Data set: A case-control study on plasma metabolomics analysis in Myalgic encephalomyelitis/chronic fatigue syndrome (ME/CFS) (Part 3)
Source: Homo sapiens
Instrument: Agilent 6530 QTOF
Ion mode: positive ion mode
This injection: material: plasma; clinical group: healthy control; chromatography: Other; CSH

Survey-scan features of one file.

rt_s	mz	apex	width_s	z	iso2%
286	1470.103	5.6e3	3	1	-
286	151.096	3.2e3	10	-	-
286	272.263	2.6e3	7	-	-
286	1562.112	1.3e4	4	1	51
286	352.252	3.0e3	4	-	-
286	218.123	2.9e3	3	-	-
287	1531.107	7.9e3	2	-	-
287	343.288	7.2e3	2	-	-
287	545.931	3.0e3	10	-	-
287	1573.106	8.0e3	3	1	47
287	1533.114	4.9e3	3	-	-
287	1310.377	3.8e3	8	-	-
287	1328.435	3.8e3	3	1	-
287	777.055	3.1e3	3	-	-
287	1180.831	3.0e3	2	-	-
287	518.886	2.8e3	26	-	-
287	1586.106	2.7e3	4	1	-
288	1634.097	9.4e3	3	-	-
288	1676.096	7.5e3	3	1	95
288	923.657	4.1e3	5	-	-
288	566.942	4.0e3	10	-	-
288	747.564	3.1e3	9	-	-
288	520.885	1.2e4	10	1	-
288	1570.117	4.3e3	4	1	89
289	165.112	3.8e3	19	-	-
289	1600.124	3.5e3	7	1	62
289	884.597	3.2e3	6	-	-
289	590.871	3.0e3	6	-	-
289	1231.322	2.6e3	3	2	-
289	228.208	5.9e3	4	-	-
289	844.533	5.3e3	4	-	-
289	944.468	3.7e3	5	1	84
289	845.522	3.2e3	5	-	-
290	1576.127	4.9e3	4	1	56
290	614.412	4.4e3	12	-	-
290	1308.377	3.9e3	9	1	-
290	239.147	3.1e3	6	-	-
290	924.658	2.7e3	5	-	-
290	1120.833	4.5e3	5	1	-
290	228.103	3.5e3	8	-	-
